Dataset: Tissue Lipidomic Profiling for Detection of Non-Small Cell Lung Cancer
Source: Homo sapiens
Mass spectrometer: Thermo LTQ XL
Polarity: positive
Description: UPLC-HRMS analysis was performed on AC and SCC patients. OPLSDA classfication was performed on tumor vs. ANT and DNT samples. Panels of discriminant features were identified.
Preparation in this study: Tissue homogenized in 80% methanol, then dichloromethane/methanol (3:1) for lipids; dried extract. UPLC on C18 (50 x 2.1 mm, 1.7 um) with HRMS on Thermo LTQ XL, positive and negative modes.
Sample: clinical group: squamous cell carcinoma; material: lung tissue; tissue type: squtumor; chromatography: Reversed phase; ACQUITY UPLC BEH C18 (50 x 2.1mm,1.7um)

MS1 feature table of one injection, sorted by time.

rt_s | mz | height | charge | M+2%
683 | 369.351 | 9.7e5 | - | -
683 | 415.211 | 6.1e5 | - | -
684 | 827.663 | 1.8e6 | - | -
684 | 671.560 | 1.7e6 | - | -
684 | 784.528 | 7.3e5 | - | -
684 | 314.277 | 5.6e5 | - | -
685 | 848.615 | 3.2e6 | - | -
685 | 830.604 | 1.9e6 | - | -
685 | 646.612 | 1.9e6 | - | -
685 | 831.651 | 1.1e6 | - | -
685 | 816.696 | 1.1e6 | - | -
685 | 748.523 | 9.6e5 | - | -
685 | 942.693 | 8.6e5 | - | -
685 | 662.601 | 6.9e5 | - | -
685 | 752.631 | 5.2e5 | - | -
686 | 784.657 | 9.2e5 | - | -
686 | 291.216 | 6.7e5 | - | -
686 | 836.546 | 6.5e5 | - | -
686 | 146.980 | 5.6e5 | - | -
688 | 633.581 | 2.1e6 | 1 | -
688 | 200.164 | 9.2e5 | - | -
688 | 628.374 | 9.1e5 | - | -
688 | 672.564 | 8.2e5 | - | -
688 | 735.605 | 7.3e5 | - | -
688 | 766.610 | 6.9e5 | - | -
688 | 684.504 | 6.2e5 | - | -
689 | 690.594 | 2.6e6 | 1 | -
689 | 802.674 | 1.5e6 | - | -
689 | 354.336 | 9.3e5 | - | -
689 | 369.428 | 9.1e5 | - | -
689 | 356.352 | 8.1e5 | - | -
689 | 360.150 | 7.4e5 | - | -
689 | 361.274 | 7.2e5 | - | -
689 | 203.655 | 6.3e5 | - | -
689 | 271.227 | 5.2e5 | - | -
690 | 848.652 | 6.6e6 | - | -
690 | 888.645 | 1.5e6 | - | -
690 | 647.616 | 9.2e5 | - | -
690 | 652.550 | 7.0e5 | - | -
690 | 130.159 | 6.9e5 | - | -
690 | 821.655 | 6.7e5 | - | -
690 | 694.545 | 6.3e5 | - | -
691 | 102.092 | 4.9e6 | - | -
691 | 894.620 | 1.0e6 | - | -
691 | 668.530 | 9.9e5 | - | -
691 | 709.515 | 8.1e5 | - | -
691 | 214.180 | 6.6e5 | - | -
691 | 118.065 | 5.6e5 | - | -
692 | 769.592 | 2.8e6 | - | -
693 | 792.592 | 1.4e6 | 1 | -
693 | 659.597 | 1.3e6 | - | -
693 | 136.022 | 7.5e5 | - | -
693 | 286.238 | 6.1e5 | - | -
693 | 813.548 | 5.9e5 | - | -
695 | 103.112 | 4.3e6 | - | -
695 | 849.655 | 4.1e6 | - | -
695 | 831.609 | 1.5e6 | - | -
695 | 872.681 | 1.1e6 | 1 | -
695 | 712.585 | 7.9e5 | - | -
695 | 733.617 | 6.2e5 | - | -
696 | 869.608 | 7.6e5 | - | -
698 | 670.613 | 1.1e6 | - | -
698 | 186.149 | 6.2e5 | - | -
698 | 818.642 | 6.1e5 | - | -
698 | 736.608 | 5.6e5 | - | -
699 | 562.556 | 1.7e6 | 1 | -
700 | 102.092 | 4.5e6 | - | -
700 | 629.549 | 2.5e6 | 1 | -
700 | 620.597 | 2.0e6 | 1 | -
700 | 738.543 | 7.6e5 | - | -
700 | 195.145 | 6.7e5 | - | -
700 | 735.602 | 6.2e5 | - | -
702 | 804.589 | 5.4e6 | 1 | -
702 | 580.566 | 2.8e6 | 1 | -
702 | 646.576 | 1.7e6 | - | -
702 | 531.328 | 8.1e5 | - | -
702 | 652.602 | 6.1e5 | - | -
702 | 173.117 | 5.9e5 | - | -
702 | 731.576 | 5.0e5 | - | -
703 | 870.621 | 3.5e6 | 1 | -
703 | 639.571 | 2.4e6 | - | -
703 | 802.571 | 2.4e6 | - | -
703 | 389.305 | 8.6e5 | - | -
703 | 815.567 | 8.0e5 | - | -
703 | 352.321 | 7.6e5 | - | -
703 | 766.610 | 6.9e5 | - | -
703 | 656.568 | 6.6e5 | - | -
704 | 808.617 | 7.0e5 | - | -
705 | 530.324 | 1.6e6 | - | -
705 | 827.691 | 1.3e6 | - | -
705 | 991.747 | 8.5e5 | - | -
705 | 887.563 | 8.1e5 | - | -
705 | 749.532 | 5.7e5 | - | -
706 | 805.640 | 1.6e6 | - | -
706 | 803.575 | 1.2e6 | - | -
706 | 647.580 | 9.3e5 | - | -
706 | 889.648 | 7.1e5 | - | -
706 | 146.980 | 5.5e5 | - | -
706 | 554.496 | 5.0e5 | - | -
707 | 102.092 | 4.4e6 | - | -
707 | 512.314 | 1.1e6 | - | -
707 | 879.666 | 1.1e6 | - | -
707 | 236.149 | 8.1e5 | - | -
707 | 283.282 | 7.7e5 | - | -
709 | 826.690 | 4.0e6 | - | -
709 | 632.597 | 2.7e6 | 1 | -
709 | 640.574 | 8.6e5 | - | -
709 | 214.180 | 8.0e5 | - | -
709 | 204.087 | 6.0e5 | - | -
710 | 874.667 | 5.7e6 | 1 | -
710 | 856.620 | 1.6e6 | - | -
710 | 990.743 | 9.2e5 | - | -
710 | 615.590 | 8.2e5 | - | -
710 | 657.580 | 6.0e5 | - | -
711 | 805.677 | 2.9e6 | 1 | -
711 | 684.202 | 8.9e5 | - | -
712 | 825.684 | 6.6e6 | - | -
712 | 700.527 | 5.9e5 | - | -
713 | 792.591 | 1.0e6 | - | -
714 | 763.218 | 1.1e6 | - | -
714 | 835.664 | 8.4e5 | - | -
716 | 847.672 | 9.4e5 | - | -
716 | 1135.790 | 9.1e5 | - | -
716 | 162.112 | 5.7e5 | - | -
717 | 132.102 | 8.0e5 | - | -
717 | 665.626 | 5.6e5 | - | -
717 | 914.659 | 5.3e5 | - | -
717 | 818.640 | 5.3e5 | - | -
717 | 329.324 | 5.2e5 | - | -
718 | 614.587 | 1.6e6 | - | -
718 | 749.572 | 8.1e5 | - | -
718 | 588.571 | 6.7e5 | - | -
719 | 821.623 | 1.3e6 | - | -
719 | 857.624 | 7.9e5 | - | -
719 | 607.561 | 7.9e5 | - | -
719 | 264.268 | 7.1e5 | - | -
719 | 886.630 | 6.3e5 | - | -
719 | 146.980 | 5.7e5 | - | -
719 | 839.698 | 5.3e5 | - | -
720 | 102.092 | 4.4e6 | - | -
720 | 882.605 | 8.8e5 | - | -
720 | 821.655 | 8.1e5 | - | -
720 | 104.115 | 5.7e5 | - | -
721 | 827.575 | 7.6e5 | - | -
721 | 366.140 | 7.2e5 | - | -
721 | 158.117 | 6.8e5 | - | -
723 | 122.081 | 4.1e6 | - | -
723 | 592.566 | 1.9e6 | 1 | -
723 | 833.652 | 1.3e6 | 1 | -
723 | 968.708 | 9.8e5 | - | -
723 | 872.646 | 7.8e5 | - | -
723 | 118.065 | 6.2e5 | - | -
723 | 818.642 | 6.2e5 | - | -
724 | 756.550 | 1.7e6 | - | -
724 | 832.581 | 1.1e6 | - | -
724 | 860.614 | 9.3e5 | - | -
724 | 843.593 | 7.9e5 | - | -
724 | 641.511 | 7.8e5 | - | -
724 | 738.543 | 7.6e5 | - | -
724 | 844.687 | 6.2e5 | - | -
725 | 591.496 | 5.1e6 | 1 | -
725 | 560.501 | 1.1e6 | - | -
725 | 813.545 | 8.1e5 | - | -
725 | 743.541 | 7.2e5 | - | -
725 | 158.154 | 6.7e5 | - | -
725 | 815.569 | 5.5e5 | - | -
725 | 386.353 | 5.1e5 | - | -
726 | 664.623 | 1.5e6 | - | -
726 | 793.594 | 8.6e5 | - | -
726 | 610.577 | 7.6e5 | - | -
726 | 136.087 | 6.8e5 | - | -
726 | 836.546 | 6.7e5 | - | -
726 | 343.295 | 6.2e5 | - | -
727 | 672.564 | 1.1e6 | - | -
727 | 970.717 | 8.6e5 | - | -
727 | 606.580 | 8.4e5 | - | -
727 | 579.534 | 8.2e5 | - | -
727 | 284.331 | 8.0e5 | - | -
727 | 833.585 | 6.1e5 | - | -
727 | 857.710 | 5.7e5 | - | -
727 | 215.164 | 5.0e5 | - | -
729 | 122.081 | 4.7e6 | - | -
729 | 586.541 | 2.2e6 | 1 | -
729 | 666.582 | 1.5e6 | - | -
729 | 286.238 | 6.8e5 | - | -
729 | 378.335 | 6.2e5 | - | -
729 | 104.071 | 5.1e5 | - | -
730 | 646.612 | 2.0e6 | 1 | -
730 | 748.527 | 1.0e6 | 1 | -
730 | 762.528 | 9.6e5 | - | -
730 | 1186.017 | 9.3e5 | - | -
730 | 607.470 | 9.2e5 | - | -
730 | 186.044 | 8.7e5 | - | -
730 | 551.504 | 8.5e5 | - | -
730 | 651.532 | 6.9e5 | - | -
731 | 627.534 | 4.3e6 | 1 | -
731 | 275.258 | 1.1e6 | - | -
731 | 661.559 | 7.6e5 | - | -
731 | 186.149 | 6.5e5 | - | -
731 | 648.555 | 6.4e5 | - | -
